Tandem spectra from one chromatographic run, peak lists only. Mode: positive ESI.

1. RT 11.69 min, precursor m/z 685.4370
{683.4449 <27> | 685.4377 <1000>}

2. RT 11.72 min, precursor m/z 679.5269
{439.2011 <87> | 440.2077 <19> | 495.1839 <21> | 495.2686 <340> | 496.2673 <122> | 497.2696 <24> | 551.3285 <408> | 552.3339 <198> | 553.3339 <28> | 607.3922 <406> | 608.3932 <210> | 609.4078 <33> | 663.4542 <282> | 664.4563 <194> | 665.4677 <29> | 677.4304 <20> | 679.5287 <1000>}

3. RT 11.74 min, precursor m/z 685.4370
{685.4363 <1000>}

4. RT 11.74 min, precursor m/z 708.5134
{439.2057 <107> | 495.2650 <686> | 496.2702 <213> | 551.3293 <913> | 552.3329 <333> | 553.3361 <79> | 607.3920 <990> | 608.3954 <421> | 609.4017 <101> | 663.4528 <1000> | 664.4572 <463> | 665.4617 <79> | 705.5435 <46> | 706.5435 <32> | 708.5121 <36>}

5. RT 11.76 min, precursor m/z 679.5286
{439.2052 <61> | 440.2044 <25> | 495.2664 <410> | 496.2766 <125> | 497.2765 <27> | 551.2401 <26> | 551.3276 <426> | 552.3314 <188> | 607.3914 <425> | 608.3937 <159> | 609.3981 <28> | 663.4537 <341> | 664.4578 <150> | 665.4542 <24> | 679.5277 <1000>}

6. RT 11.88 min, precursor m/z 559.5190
{559.5177 <1000>}

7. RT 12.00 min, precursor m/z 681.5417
{615.4939 <81> | 681.5443 <1000>}

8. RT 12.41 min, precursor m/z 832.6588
{832.6656 <1000>}

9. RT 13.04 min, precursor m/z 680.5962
{677.4304 <37> | 680.5964 <1000>}

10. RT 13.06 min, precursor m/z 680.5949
{680.5939 <1000>}

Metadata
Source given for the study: food metagenome
Instrument: maXis
Sample: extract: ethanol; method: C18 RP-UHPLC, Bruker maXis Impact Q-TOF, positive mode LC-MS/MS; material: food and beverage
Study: Global Foodomics dataset 3500
Keywords: food
Repository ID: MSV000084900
